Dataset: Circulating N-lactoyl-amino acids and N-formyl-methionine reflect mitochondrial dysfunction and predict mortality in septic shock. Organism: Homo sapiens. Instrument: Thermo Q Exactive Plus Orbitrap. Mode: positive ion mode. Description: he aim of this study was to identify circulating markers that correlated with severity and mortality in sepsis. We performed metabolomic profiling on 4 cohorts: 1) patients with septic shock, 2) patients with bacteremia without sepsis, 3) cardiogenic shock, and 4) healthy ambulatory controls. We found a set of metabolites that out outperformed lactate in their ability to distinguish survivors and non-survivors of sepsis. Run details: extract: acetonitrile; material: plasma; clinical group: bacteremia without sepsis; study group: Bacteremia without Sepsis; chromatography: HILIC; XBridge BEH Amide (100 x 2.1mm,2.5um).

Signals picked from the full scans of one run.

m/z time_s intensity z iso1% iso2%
323.273 104 1.5e5 - - -
947.601 104 1.2e5 - - -
141.102 104 1.0e5 - - -
164.070 104 9.6e4 - - -
119.085 104 8.2e4 - - -
847.757 104 6.7e4 - - -
107.085 104 6.6e4 - - -
184.060 105 4.1e5 - - -
158.118 105 2.1e5 - - -
898.785 105 1.7e5 1 51 -
340.248 105 1.2e5 - - -
341.284 105 1.1e5 - - -
109.101 105 1.0e5 - - -
216.159 105 7.4e4 - - -
157.076 105 7.3e4 - - -
199.180 105 5.8e4 - - -
132.102 106 8.4e5 - - -
478.293 106 5.7e5 - - -
201.044 106 2.9e5 - - -
166.086 106 1.1e5 - - -
137.071 108 4.0e5 - - -
128.107 108 4.0e5 - - -
468.308 108 3.2e5 - - -
454.292 108 2.9e5 - - -
872.770 108 2.6e5 1 59 -
203.091 108 2.2e5 - - -
166.032 108 1.7e5 - - -
195.113 108 1.3e5 - - -
74.060 108 1.3e5 - - -
154.086 108 9.4e4 - - -
135.117 108 9.2e4 - - -
191.081 108 9.2e4 - - -
146.060 108 8.9e4 - - -
193.109 108 8.2e4 - - -
207.113 108 5.7e4 - - -
187.133 108 5.7e4 - - -
144.102 109 6.5e5 - - -
157.050 109 3.3e5 - - -
336.063 109 2.9e5 - - -
266.123 109 2.6e5 - - -
185.044 109 2.4e5 - - -
591.318 109 2.2e5 1 36 -
203.055 109 2.1e5 - - -
673.527 109 2.0e5 - - -
904.590 109 2.0e5 - - -
294.155 109 2.0e5 - - -
139.003 109 1.9e5 - - -
139.087 109 1.9e5 - - -
145.076 109 1.8e5 - - -
848.769 109 1.8e5 - - -
153.127 109 1.6e5 - - -
214.144 109 1.4e5 - - -
627.534 109 1.4e5 - - -
111.055 109 1.1e5 - - -
111.008 109 1.0e5 - - -
846.754 109 9.9e4 - - -
677.549 109 9.8e4 - - -
175.060 109 9.8e4 - - -
188.092 109 6.9e4 - - -
428.280 109 6.9e4 - - -
149.117 109 6.1e4 - - -
409.314 109 5.8e4 - - -
175.034 109 5.5e4 - - -
244.052 109 5.4e4 - - -
230.085 110 4.0e5 - - -
264.196 110 1.4e5 - - -
345.156 110 1.1e5 - - -
169.097 110 9.0e4 - - -
102.055 110 8.1e4 - - -
127.112 110 5.5e4 - - -
271.079 111 4.0e5 - - -
192.159 111 3.5e5 - - -
199.001 111 2.9e5 - - -
225.999 111 2.1e5 - - -
518.335 111 1.6e5 - - -
187.144 111 1.2e5 - - -
298.155 111 8.2e4 - - -
287.053 111 7.9e4 - - -
372.311 111 6.5e4 - - -
287.139 111 6.4e4 - - -
213.098 112 1.2e6 1 8 -
126.012 112 6.0e5 - - -
218.092 112 4.9e5 1 13 -
72.081 112 4.1e5 - - -
86.060 112 1.6e5 - - -
185.103 112 1.6e5 - - -
115.050 112 1.5e5 - - -
522.286 112 1.4e5 - - -
207.072 112 1.3e5 - - -
650.183 112 1.2e5 - - -
173.071 112 1.1e5 - - -
279.209 112 9.1e4 - - -
204.069 112 8.7e4 - - -
206.959 112 6.4e4 - - -
373.274 112 6.2e4 - - -
228.232 112 6.2e4 - - -
207.159 112 6.0e4 - - -
155.107 112 6.0e4 - - -
125.004 112 5.1e4 - - -
874.785 113 4.9e5 1 64 -
132.068 113 3.4e5 - - -
208.057 113 3.3e5 - - -
246.068 113 3.1e5 - - -
414.336 113 3.0e5 - - -
129.139 113 2.9e5 - - -
900.801 113 2.4e5 - - -
157.134 113 1.8e5 - - -
237.069 113 1.3e5 - - -
162.058 113 1.3e5 - - -
849.773 113 1.2e5 1 76 -
172.097 113 1.1e5 - - -
227.060 113 1.1e5 - - -
121.065 113 1.1e5 - - -
333.075 113 1.1e5 - - -
89.059 113 1.0e5 - - -
198.033 113 9.1e4 - - -
188.128 113 9.1e4 - - -
915.812 113 7.8e4 1 65 -
205.043 113 6.3e4 - - -
917.825 113 6.3e4 - - -
197.001 113 5.9e4 - - -
168.065 113 5.6e4 - - -
409.152 113 4.9e4 - - -
155.081 113 4.9e4 - - -
73.076 113 4.9e4 - - -
178.090 115 4.7e5 - - -
260.201 115 3.6e5 1 25 -
133.101 115 2.3e5 - - -
267.052 115 1.9e5 - - -
365.157 115 1.4e5 - - -
303.124 115 1.0e5 - - -
181.043 115 1.0e5 - - -
165.048 115 9.7e4 - - -
263.025 115 7.7e4 - - -
240.152 115 7.7e4 - - -
161.018 115 6.0e4 - - -
262.069 115 5.8e4 - - -
480.345 115 5.7e4 - - -
485.224 115 5.2e4 - - -
164.040 115 4.8e4 - - -
175.087 116 1.2e6 1 13 -
76.076 116 4.3e5 - - -
270.127 116 1.9e5 - - -
140.068 116 1.4e5 - - -
206.051 116 1.4e5 - - -
70.040 116 9.1e4 - - -
101.060 116 7.2e4 - - -
132.044 116 7.2e4 - - -
114.055 116 6.3e4 - - -
98.071 116 5.3e4 - - -
224.062 117 4.2e5 - - -
283.122 117 3.9e5 1 15 -
123.055 117 2.9e5 - - -
208.057 117 2.8e5 - - -
413.110 117 1.7e5 - - -
247.051 117 1.6e5 - - -
388.280 117 9.1e4 - - -
215.110 117 8.3e4 - - -
252.116 117 5.9e4 - - -
432.256 117 5.8e4 - - -
148.097 117 4.9e4 - - -
195.123 118 1.0e6 1 11 -
327.201 118 9.6e5 1 18 -
239.149 118 7.2e5 - - -
283.175 118 6.9e5 1 16 -
371.227 118 6.2e5 1 21 -
142.086 118 2.6e5 - - -
158.060 118 1.4e5 - - -
453.209 118 1.3e5 - - -
144.982 118 1.0e5 - - -
118.082 118 8.5e4 - - -
217.106 118 7.6e4 - - -
139.032 118 7.1e4 - - -
147.055 118 6.5e4 - - -
296.135 118 6.4e4 - - -
212.118 118 6.4e4 - - -
924.800 118 5.5e4 - - -
235.080 118 5.2e4 - - -
256.175 119 2.5e5 - - -
409.183 119 2.0e5 - - -
133.086 119 1.1e5 - - -
227.175 119 8.6e4 - - -
372.259 119 7.6e4 - - -
212.149 119 7.3e4 - - -
478.312 121 2.8e5 - - -
165.066 121 2.2e5 - - -
185.120 121 2.0e5 - - -
349.183 121 1.5e5 - - -
185.117 121 1.0e5 - - -
302.215 121 8.3e4 - - -
481.262 121 6.9e4 - - -
116.107 121 5.4e4 - - -
317.056 121 4.9e4 - - -
415.253 122 2.2e5 - - -
186.126 122 2.0e5 - - -
497.236 122 7.2e4 - - -
590.305 122 5.3e4 - - -
151.097 123 7.6e5 1 6 -
168.123 123 2.2e5 - - -
216.069 123 2.1e5 - - -
